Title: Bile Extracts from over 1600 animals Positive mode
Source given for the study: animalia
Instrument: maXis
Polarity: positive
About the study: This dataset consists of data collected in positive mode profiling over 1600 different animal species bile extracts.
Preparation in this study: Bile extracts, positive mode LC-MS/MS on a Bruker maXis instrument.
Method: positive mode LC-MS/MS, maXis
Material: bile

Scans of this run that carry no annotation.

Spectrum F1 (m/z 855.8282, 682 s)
135.008/109  158.963/206  162.045/46  176.066/83  200.951/92  226.951/999  227.954/56  243.938/199  244.964/71  270.976/91  276.956/45  294.942/65  310.929/46  311.014/60  311.937/47  312.049/61  315.013/48  336.919/70  362.923/112  378.911/47  379.903/81  430.914/152  447.806/49  447.885/82  447.905/85  448.002/51  515.911/52  516.939/45

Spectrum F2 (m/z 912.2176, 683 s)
135.007/28  158.965/112  200.957/43  226.907/40  226.952/265  227.956/56  239.092/31  270.968/28  294.941/38  298.034/45  298.998/26  300.057/25  311.007/38  336.918/81  355.047/30  356.091/26  359.015/29  362.921/95  363.919/24  429.090/32  430.862/26  430.909/132  431.948/24  432.922/34  478.241/23  499.898/29  634.865/29  912.213/999

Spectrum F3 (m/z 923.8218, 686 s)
158.968/90  226.952/999  227.963/70  243.897/55  243.947/59  244.977/47  255.968/48  270.959/53  294.945/64  311.929/67  312.041/106  312.986/44  362.897/95  362.925/112  379.905/83  404.886/64  406.955/62  430.867/55  447.912/106  448.963/57  466.217/52  472.904/49  498.888/61  566.877/50  583.884/67  855.644/141  856.634/153  857.683/62

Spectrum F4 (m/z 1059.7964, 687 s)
135.003/55  158.965/354  200.948/53  226.952/999  227.961/124  243.935/108  270.974/98  294.940/200  307.967/52  310.966/79  311.918/60  312.012/53  336.961/58  362.927/213  378.920/54  379.909/137  406.945/66  416.998/64  430.913/284  446.889/57  447.911/165  474.933/63  498.896/87  516.928/78  558.869/56  583.852/69  634.879/68  855.601/87

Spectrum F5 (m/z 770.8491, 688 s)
158.964/119  226.951/999  227.956/32  294.937/74  362.925/141  430.913/65

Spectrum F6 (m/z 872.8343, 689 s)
156.993/37  158.966/205  200.905/33  200.942/62  216.928/32  226.951/999  227.957/30  270.974/36  294.924/49  301.207/32  362.850/41  362.926/295  363.907/41  363.933/52  430.901/322  431.916/35  464.847/36  464.900/51  472.900/32  498.850/38  498.889/88  566.844/48  566.902/42  666.801/31  804.476/31  838.843/33

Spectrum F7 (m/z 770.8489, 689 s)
158.965/160  226.951/999  227.951/35  294.935/51  362.920/125  430.913/80

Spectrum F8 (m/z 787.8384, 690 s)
107.964/92  158.964/199  162.052/125  173.017/58  174.949/73  176.072/96  184.072/210  200.953/177  226.891/68  226.951/999  243.942/314  244.931/64  244.979/174  270.980/151  294.922/58  294.944/85  310.939/81  312.042/145  362.935/134  379.911/98  380.969/70  430.907/207  446.896/64  447.868/65  448.017/87  472.920/55  498.899/61  583.525/56

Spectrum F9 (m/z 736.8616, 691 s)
158.962/126  226.952/999  227.908/39  227.954/26  243.953/43  269.997/27  294.896/35  294.935/82  362.922/157  430.902/202  431.892/27  498.893/34  532.961/27  556.958/32  566.894/28  634.886/27  670.609/192  671.560/59  671.616/104  672.676/28  702.846/26

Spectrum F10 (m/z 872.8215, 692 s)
158.967/218  176.987/33  226.952/999  227.957/60  230.051/34  256.954/31  258.966/32  294.940/74  336.900/38  362.931/235  379.917/28  412.919/33  430.913/323  432.916/30  432.971/44  437.165/30  438.936/30  447.904/47  447.995/28  464.916/44  498.900/82  500.922/28  540.179/29  566.903/29  634.894/28  671.626/38  808.584/43  808.940/29

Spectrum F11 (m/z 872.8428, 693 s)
129.982/53  153.051/50  158.965/355  200.950/54  226.951/999  227.959/93  243.942/71  270.981/89  294.939/133  300.145/47  328.935/49  362.924/511  379.922/67  391.138/53  430.915/418  432.914/59  447.893/56  465.217/67  474.927/56  498.904/157  566.899/110  635.896/48  701.385/48  702.865/83  703.878/45

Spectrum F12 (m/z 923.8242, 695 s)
135.003/64  158.965/72  172.035/54  200.952/164  226.950/999  243.934/137  244.976/56  270.977/168  294.943/96  310.979/71  311.003/65  312.045/67  323.010/52  336.914/58  338.975/48  362.917/201  379.921/58  380.943/63  430.915/235  447.822/52  447.906/81  448.954/58  493.378/58  498.900/72  515.896/65  528.891/51  566.902/56  922.043/55

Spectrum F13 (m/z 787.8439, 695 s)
146.983/65  158.944/67  158.966/440  172.063/59  175.037/78  176.063/69  184.079/235  200.954/131  226.903/170  226.953/999  228.951/66  243.935/241  244.981/95  270.984/57  294.939/110  311.019/58  311.934/72  312.034/115  312.988/62  336.917/67  354.894/87  362.917/142  379.111/50  379.900/57  379.927/53  380.072/63  430.899/62  481.156/57

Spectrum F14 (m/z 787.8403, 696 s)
158.944/70  158.964/87  160.966/65  177.016/62  184.072/195  185.074/56  200.952/97  226.879/48  226.951/999  243.943/330  243.997/73  244.965/103  269.988/75  270.948/50  294.939/85  310.906/61  311.005/95  311.896/66  311.932/46  312.930/48  312.973/63  354.921/46  362.923/136  380.949/64  430.923/64  446.911/50  447.909/50  472.895/51

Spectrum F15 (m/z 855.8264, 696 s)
139.079/53  158.965/153  158.992/53  162.063/54  176.070/141  200.956/59  226.951/999  227.949/85  242.937/61  243.053/90  243.937/238  244.981/58  294.943/112  310.930/100  312.039/158  313.980/52  362.928/177  378.963/79  379.913/299  380.024/65  430.902/88  431.911/103  447.891/118  448.950/77  465.077/57  498.902/69  516.919/54  583.895/74

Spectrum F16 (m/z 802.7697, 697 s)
158.966/250  161.013/36  200.952/57  216.922/47  225.092/37  226.950/999  227.925/38  227.952/49  243.945/34  256.908/41  270.981/122  294.937/126  336.929/36  362.920/159  367.940/36  379.922/43  430.922/162  498.899/43  566.892/39  623.485/40  670.584/121

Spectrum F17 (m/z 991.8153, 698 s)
148.977/50  158.964/49  200.950/167  216.936/57  226.892/64  226.951/999  227.953/73  243.940/170  270.968/89  294.943/74  311.930/66  312.035/148  336.928/78  362.931/118  366.968/53  378.869/55  379.926/98  381.083/57  404.913/49  430.913/212  447.903/156  498.848/65  498.924/63  515.881/76  566.852/51  566.889/51  567.885/49  676.886/53

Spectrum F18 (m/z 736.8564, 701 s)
128.960/30  158.939/26  158.962/62  177.020/33  200.942/36  210.121/25  226.917/98  226.951/999  227.955/70  244.972/26  270.981/54  294.919/71  294.946/89  326.919/35  336.926/30  343.261/27  362.931/249  379.918/28  397.218/29  430.915/200  435.155/30  465.223/34  498.914/57  540.960/33  566.893/30  670.574/29  670.628/62

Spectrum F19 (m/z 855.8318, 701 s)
158.962/120  200.961/76  226.953/999  227.960/52  243.943/238  244.983/89  252.960/56  270.977/71  294.907/55  294.948/80  310.918/62  311.004/75  311.928/85  312.025/101  332.952/60  362.923/297  378.919/67  379.906/188  380.965/53  406.945/58  430.915/154  447.897/98  448.912/90  498.893/79  518.939/54  567.908/58  673.501/53  853.562/51

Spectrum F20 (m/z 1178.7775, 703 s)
158.947/57  158.967/183  226.952/923  234.967/60  270.931/62  294.939/144  362.832/53  362.923/542  363.933/67  430.913/999  431.922/188  432.910/105  498.802/83  498.903/564  499.905/92  566.886/503  634.621/58  634.862/484  635.881/73  676.841/66  702.865/238  705.890/61  770.858/196  838.839/59  838.906/67  906.813/74

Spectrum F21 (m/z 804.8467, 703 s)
135.002/32  146.986/59  158.966/188  159.966/42  175.924/28  226.902/97  226.951/999  240.956/28  270.978/75  294.940/84  327.011/28  362.922/236  363.929/34  379.926/28  430.839/30  430.914/310  466.093/34  498.899/47  499.977/28  532.885/32  566.879/64  616.008/30  634.867/55  670.605/34  702.863/35  749.503/34

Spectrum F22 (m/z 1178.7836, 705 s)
146.981/51  158.972/76  159.976/56  176.073/50  216.914/53  226.953/999  294.945/272  336.921/63  362.930/457  430.915/829  437.177/86  472.891/65  498.900/548  566.716/54  566.763/83  566.896/578  567.837/51  634.849/319  634.879/339  635.924/77  682.477/50  702.858/300  703.871/62  770.859/174  838.826/118  906.756/66  906.833/96

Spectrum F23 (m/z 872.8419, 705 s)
158.967/131  191.029/52  200.958/77  226.896/73  226.953/999  256.970/50  270.977/129  294.937/222  296.984/48  298.018/64  312.036/48  327.116/51  362.883/49  362.925/287  365.960/38  420.877/48  430.910/378  462.845/49  498.905/126  528.813/44  566.905/64  634.858/101  702.856/66  721.492/43  839.836/41

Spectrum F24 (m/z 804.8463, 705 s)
135.006/85  158.962/279  174.022/34  176.059/31  226.799/30  226.954/999  227.949/62  228.954/29  238.056/31  256.961/36  270.971/45  294.944/81  362.926/302  430.903/97  462.948/33  623.500/40  670.628/57  800.489/34

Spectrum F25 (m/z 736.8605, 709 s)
135.004/29  158.968/140  200.954/46  226.951/999  227.949/77  243.947/56  256.958/37  258.959/31  258.991/29  270.981/29  287.967/39  294.941/69  312.996/30  328.909/39  329.012/29  329.240/41  362.924/260  363.921/32  379.915/30  430.918/89  498.915/32  531.062/27  532.956/28  600.932/30  634.897/33

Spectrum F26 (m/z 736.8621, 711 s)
107.964/33  135.003/54  158.967/190  161.011/37  176.063/32  200.957/46  226.952/999  227.959/63  228.964/46  259.091/29  260.950/28  270.976/31  284.001/27  294.939/130  301.221/34  312.037/29  329.238/51  362.931/121  430.910/104  566.878/29

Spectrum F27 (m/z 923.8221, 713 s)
135.009/91  158.970/189  176.041/61  226.952/999  243.938/193  244.984/69  270.982/116  294.939/189  311.012/106  311.920/56  312.040/153  362.931/203  363.917/67  378.927/70  379.914/101  380.959/66  430.909/191  431.893/62  446.922/56  447.896/126  448.912/59  498.891/84  515.888/162  515.928/83  547.430/56  583.885/64  654.997/75  703.838/56

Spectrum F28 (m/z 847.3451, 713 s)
135.016/50  158.967/172  162.052/62  226.954/999  227.952/65  265.962/50  270.001/65  270.958/65  270.986/84  301.204/52  306.889/65  336.920/56  353.023/50  362.924/106  362.972/54  377.028/50  404.909/69  430.886/77  430.914/122  436.978/59  438.973/71  439.108/57  566.862/54  566.899/55  780.538/134  781.558/80  782.553/52  783.506/65

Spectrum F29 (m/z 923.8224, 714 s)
158.966/156  176.071/95  226.952/999  227.920/52  227.948/79  243.891/49  243.942/101  244.960/49  268.961/70  270.986/79  294.940/100  299.118/54  311.010/69  311.935/50  311.992/57  312.027/69  312.051/59  314.990/55  362.920/239  363.925/50  379.929/67  430.908/192  447.891/142  498.862/56  498.905/73  515.871/53  566.895/123  583.876/52

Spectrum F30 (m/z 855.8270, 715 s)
158.960/199  200.943/65  226.952/999  242.936/40  243.939/138  245.935/27  265.958/31  270.974/43  294.935/91  307.992/30  311.005/69  311.929/53  312.034/65  312.971/34  315.004/50  362.912/113  377.021/28  378.901/44  379.879/28  379.920/61  430.909/88  441.339/31  444.861/27  447.919/96  448.014/37  450.973/29  472.895/40  512.907/29

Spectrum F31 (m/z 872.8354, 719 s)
135.005/45  158.966/241  176.058/46  200.914/34  200.958/63  202.002/33  226.864/35  226.952/999  227.960/30  243.932/32  260.947/42  268.929/40  270.981/41  294.946/139  327.129/30  336.932/38  362.930/265  363.900/32  430.907/118  431.903/36  434.009/29  447.897/67  465.234/36  498.897/107  502.924/29  566.901/37  702.877/36  770.859/36

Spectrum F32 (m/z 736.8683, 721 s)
158.967/130  159.966/24  226.954/999  243.941/30  262.048/25  294.931/95  326.932/20  336.921/26  362.888/27  362.935/167  379.938/29  404.908/25  430.799/22  430.915/145  498.906/37  499.906/23  566.869/33  583.823/22  690.912/23

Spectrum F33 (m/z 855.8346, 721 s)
135.006/88  158.968/231  162.050/74  176.069/63  200.951/124  226.878/54  226.954/999  243.938/227  244.951/56  270.981/101  284.082/53  294.942/108  310.935/90  311.936/79  312.042/89  336.926/105  362.925/349  379.904/181  382.934/74  397.199/73  430.915/213  437.191/59  446.894/55  447.905/220  448.909/55  498.890/53  839.456/49  853.635/73

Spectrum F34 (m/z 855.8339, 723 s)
137.002/29  141.094/32  146.987/29  158.969/101  176.053/51  200.953/79  226.875/34  226.952/999  243.940/185  270.971/71  294.941/47  311.015/37  311.887/30  311.936/53  312.040/49  336.927/43  339.022/29  362.918/135  378.918/45  379.908/88  380.931/47  382.990/34  398.847/32  420.854/34  430.915/105  447.894/68  498.902/51  717.656/31

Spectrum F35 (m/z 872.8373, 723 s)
158.967/166  200.953/62  202.049/42  226.952/999  270.981/134  294.940/106  311.929/61  336.938/58  362.834/58  362.927/471  394.931/70  404.929/45  430.909/355  431.914/55  462.869/42  462.910/48  464.896/48  474.935/60  498.753/41  498.849/58  498.904/83  540.904/53  566.880/119  603.888/40  634.880/88  770.849/75  806.583/43  838.810/44

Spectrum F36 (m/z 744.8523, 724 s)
129.988/64  135.006/413  158.967/168  163.046/51  175.954/51  200.950/999  204.987/61  226.918/79  226.953/568  227.949/54  265.966/124  270.896/53  270.973/381  271.982/47  311.048/57  336.928/331  362.925/90  379.925/53  404.923/138  406.957/65  430.917/67  471.311/58  474.951/46  498.889/56  624.821/65

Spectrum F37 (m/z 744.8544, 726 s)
135.004/111  158.964/141  173.942/45  200.953/999  226.952/792  242.945/42  268.932/86  270.976/417  292.930/43  336.856/47  336.926/575  338.932/50  338.966/41  362.928/99  404.823/66  404.858/43  404.899/192  406.929/65  430.921/71  447.914/64  470.925/52  472.834/46  472.896/192  514.914/43  603.509/40  603.550/45  688.659/41

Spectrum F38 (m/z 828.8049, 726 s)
135.005/116  158.966/255  200.913/69  200.953/259  216.920/348  218.919/139  222.976/47  226.952/999  227.955/83  243.940/56  270.977/146  288.987/46  294.933/175  336.933/198  352.901/150  353.896/54  355.254/44  362.921/133  404.891/149  420.884/71  428.036/44  430.881/55  430.916/93  472.898/88  566.878/46  641.581/44  689.624/59

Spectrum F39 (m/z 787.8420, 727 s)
146.974/39  154.989/32  158.967/209  167.983/39  174.948/36  184.075/548  185.083/33  200.957/111  216.923/48  226.952/999  227.956/38  242.930/58  243.935/258  244.983/34  286.950/33  294.940/104  310.926/150  311.010/36  320.952/45  358.840/36  362.916/130  378.911/53  379.913/77  380.938/40  430.905/51  446.907/39  474.933/33  649.509/35

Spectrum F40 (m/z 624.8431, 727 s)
135.004/33  158.967/99  200.951/325  216.927/190  218.926/53  226.950/246  265.274/33  294.947/42  309.952/32  329.952/32  336.923/39  393.979/50  415.975/40  416.940/33  455.961/33  455.992/75  475.975/31  477.989/107  539.949/54  540.007/209  540.949/39  541.012/28  558.029/61  621.912/86  622.029/999  622.898/31  622.951/45  623.034/150

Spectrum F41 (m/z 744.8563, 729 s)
135.007/54  158.969/88  184.048/44  184.075/57  200.952/999  216.931/90  226.952/254  270.972/126  291.866/43  294.935/49  308.292/51  336.923/485  337.001/61  362.895/48  404.919/298  405.896/75  422.832/43  472.905/112  556.271/44  603.476/49  603.534/108  604.533/58  605.539/57

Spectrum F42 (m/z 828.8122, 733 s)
158.967/133  184.071/45  200.954/86  207.999/22  216.924/334  217.925/33  218.915/61  226.873/22  226.952/999  227.962/26  284.917/22  294.886/37  294.935/138  336.883/26  336.926/81  352.895/197  354.894/76  362.926/176  420.881/227  422.879/49  430.873/30  430.912/94  472.895/36  488.871/63  490.876/25  556.867/35  624.847/28  826.525/29

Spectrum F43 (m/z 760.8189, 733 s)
158.966/195  184.073/999  185.066/42  200.953/156  216.882/47  216.923/375  218.924/113  226.952/899  227.959/49  284.905/25  294.948/54  336.925/68  352.893/210  354.897/49  362.926/114  404.905/40  420.889/135  430.916/61  472.897/42  478.815/22  488.883/29  540.905/27  752.744/24

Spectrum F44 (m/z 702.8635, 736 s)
158.966/243  184.072/27  226.952/999  227.956/36  294.937/30  362.926/127  430.918/47

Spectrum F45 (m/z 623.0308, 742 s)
204.975/97  245.942/80  248.975/62  280.905/50  287.956/59  290.912/53  291.936/62  331.947/92  333.941/78  351.917/58  351.963/159  371.973/78  373.966/82  393.966/256  394.974/48  413.976/150  415.976/197  416.957/63  455.935/82  455.992/246  457.984/97  475.985/219  477.989/470  540.001/999  541.003/130  558.018/329  559.012/79  623.030/813

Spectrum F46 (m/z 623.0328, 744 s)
125.994/66  204.971/48  267.939/59  287.946/61  289.943/77  290.920/47  329.949/52  331.956/101  351.962/106  352.946/46  353.950/85  373.956/54  393.971/234  413.975/117  414.983/46  415.969/175  416.952/54  455.920/46  455.989/203  456.993/54  475.989/299  476.998/58  477.989/366  478.978/62  540.005/999  541.013/166  558.010/301  623.030/910

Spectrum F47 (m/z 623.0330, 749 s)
269.941/65  287.951/67  289.943/63  290.929/44  291.932/42  311.942/44  331.932/50  331.962/108  333.948/38  349.962/45  351.957/118  353.957/42  371.966/40  373.961/40  391.966/39  393.973/214  413.977/162  415.976/174  455.988/192  457.987/57  475.992/182  477.987/361  478.983/39  540.007/999  540.937/40  541.012/142  558.014/340  623.032/965

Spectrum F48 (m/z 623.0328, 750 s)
125.993/44  204.975/40  269.939/56  287.951/39  289.940/82  290.927/48  291.934/56  331.953/184  333.951/39  334.939/39  351.962/70  353.963/45  373.969/77  393.971/257  395.971/67  411.975/45  413.975/165  415.963/131  455.989/178  457.969/41  475.994/245  477.987/376  478.988/49  540.004/999  541.012/105  558.019/259  559.013/52  623.033/850

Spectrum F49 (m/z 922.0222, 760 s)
129.059/42  210.966/40  294.916/45  301.140/999  302.141/115  622.038/55  644.018/103  922.019/790

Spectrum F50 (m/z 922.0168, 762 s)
300.875/56  301.141/999  302.138/268  303.134/68  467.827/46  644.020/116  746.952/54  922.018/727

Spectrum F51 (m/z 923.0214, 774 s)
301.144/999  302.141/355  303.147/127  321.869/76  473.022/82  516.810/76  639.112/80  644.012/184  645.004/91  659.690/80  923.014/324
